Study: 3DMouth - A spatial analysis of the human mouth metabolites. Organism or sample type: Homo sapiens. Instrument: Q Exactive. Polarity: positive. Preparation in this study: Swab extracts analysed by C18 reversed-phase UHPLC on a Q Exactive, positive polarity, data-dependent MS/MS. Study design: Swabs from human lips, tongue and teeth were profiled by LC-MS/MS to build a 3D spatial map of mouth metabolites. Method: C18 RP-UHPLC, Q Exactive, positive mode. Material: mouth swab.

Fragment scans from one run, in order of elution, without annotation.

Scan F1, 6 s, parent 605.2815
83.0504(36)
111.0447(116)
125.8954(33)
126.0645(33)
129.0559(38)
151.0444(35)
153.0759(43)
155.0723(999)
156.0757(38)
173.0810(420)
217.1104(468)
370.6896(41)

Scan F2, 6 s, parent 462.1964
95.9081(35)
99.0456(247)
111.0458(173)
129.0558(85)
155.0702(999)
173.0822(96)
215.0940(152)
217.7976(38)
243.1245(116)
245.8250(40)
282.2697(49)
431.1919(440)
432.2018(178)

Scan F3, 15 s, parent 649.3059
83.8889(44)
111.0454(170)
155.0701(999)
156.0748(92)
173.0832(240)
217.1101(290)
389.1873(56)
530.1568(57)
532.4197(48)
649.3149(69)

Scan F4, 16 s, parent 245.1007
83.0502(32)
98.9857(30)
111.0455(99)
112.0521(243)
114.0916(726)
129.0551(28)
141.9636(22)
155.0703(327)
158.1199(150)
173.0829(43)
184.0736(245)
184.1621(26)
203.8850(23)
223.9729(32)
245.1003(999)

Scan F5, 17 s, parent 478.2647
84.0448(153)
126.0235(94)
130.0517(203)
136.0500(102)
155.0714(35)
172.9545(33)
196.9547(84)
214.9628(299)
231.0454(35)
232.9748(57)
298.9894(99)
316.9955(116)
358.9648(37)
359.0049(999)
360.0148(109)
365.1106(67)
377.0233(114)
419.0258(118)

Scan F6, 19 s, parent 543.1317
140.9113(22)
201.9334(485)
201.9610(39)
543.1315(999)

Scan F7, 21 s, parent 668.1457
85.0289(159)
97.0289(48)
112.0509(42)
126.0237(33)
127.0407(78)
145.0495(126)
149.0729(31)
185.9599(46)
201.9336(167)
407.1013(45)
423.0807(62)
527.1578(121)
528.1606(37)
543.0148(32)
543.1318(999)
544.1360(249)
545.1335(98)
668.1370(84)

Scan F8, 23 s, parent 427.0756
97.0288(49)
98.9769(60)
136.0617(999)
137.0658(48)
143.0015(47)
158.9963(73)
177.0071(62)
201.0069(179)
219.0174(146)
243.0172(222)
261.0324(176)
279.0383(333)
297.0490(124)
298.0522(70)
307.0332(200)
321.0487(215)
348.0698(117)
367.0536(48)

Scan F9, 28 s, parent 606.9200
97.0288(65)
136.0617(999)
137.0657(70)
138.0560(31)
152.0587(81)
164.0567(128)
204.0893(32)
231.0771(32)
330.8513(52)
464.9021(47)
560.9136(123)
578.9328(33)

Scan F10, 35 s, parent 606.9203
97.0296(41)
136.0618(999)
137.0670(47)
138.0563(43)
164.0589(103)
330.8477(38)
446.8890(34)
464.8987(32)
560.9245(135)

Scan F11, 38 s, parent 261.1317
83.0505(33)
84.0455(19)
86.0978(28)
98.9846(46)
111.0443(50)
114.0915(46)
118.0876(20)
127.0764(11)
129.0560(12)
132.1036(70)
155.0723(241)
156.0758(23)
158.1198(22)
173.0805(81)
197.1287(35)
217.1099(11)
243.1369(22)
261.1308(999)

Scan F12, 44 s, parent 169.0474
83.0505(113)
89.0714(284)
109.0664(240)
111.0455(126)
111.0807(999)
116.9663(193)
124.0885(86)
125.0614(125)
126.0315(102)
126.0930(417)
130.9819(247)
132.9802(101)
141.0424(143)
144.9974(427)
145.9997(184)
146.9835(119)
146.9965(197)
169.0491(273)
